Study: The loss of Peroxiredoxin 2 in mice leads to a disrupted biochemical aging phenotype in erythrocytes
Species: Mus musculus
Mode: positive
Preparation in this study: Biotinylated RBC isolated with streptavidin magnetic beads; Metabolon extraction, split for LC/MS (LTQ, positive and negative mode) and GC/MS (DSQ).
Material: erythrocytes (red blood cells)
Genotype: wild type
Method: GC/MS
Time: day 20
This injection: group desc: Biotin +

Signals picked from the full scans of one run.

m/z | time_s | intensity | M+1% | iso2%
204.6 | 223 | 2.2e5 | - | -
55.2 | 223 | 2.1e5 | - | -
193.1 | 223 | 1.8e5 | - | -
217.6 | 223 | 1.5e5 | - | -
203.2 | 223 | 1.4e5 | - | -
95.1 | 223 | 1.4e5 | - | -
161.0 | 223 | 1.3e5 | - | -
209.1 | 223 | 1.2e5 | - | -
145.0 | 223 | 1.2e5 | - | -
105.0 | 223 | 1.2e5 | - | -
114.1 | 223 | 1.1e5 | - | -
113.2 | 223 | 1.1e5 | - | -
104.0 | 223 | 1.1e5 | - | -
204.1 | 223 | 1.1e5 | - | -
101.1 | 223 | 1.0e5 | - | -
118.1 | 223 | 9.1e4 | - | -
88.1 | 223 | 8.7e4 | - | -
80.6 | 223 | 7.6e4 | - | -
60.1 | 223 | 6.6e4 | - | -
258.8 | 223 | 6.5e4 | - | -
82.3 | 223 | 6.2e4 | - | -
129.4 | 223 | 6.0e4 | - | -
116.0 | 223 | 1.8e5 | - | -
119.0 | 223 | 1.4e5 | - | -
96.0 | 223 | 1.2e5 | - | -
68.3 | 223 | 9.0e4 | - | -
159.1 | 223 | 8.3e4 | - | -
145.8 | 224 | 1.1e5 | - | -
52.2 | 224 | 6.2e4 | - | -
141.1 | 224 | 6.7e4 | - | -
70.1 | 226 | 9.7e4 | - | -
146.2 | 226 | 1.1e5 | - | -
103.1 | 226 | 9.0e4 | - | -
206.6 | 227 | 1.7e5 | - | -
125.9 | 227 | 1.3e5 | 18 | -
105.1 | 227 | 1.2e5 | - | -
141.1 | 227 | 8.0e4 | - | -
283.1 | 227 | 7.8e4 | - | -
78.1 | 227 | 9.0e4 | - | -
187.2 | 227 | 7.6e4 | - | -
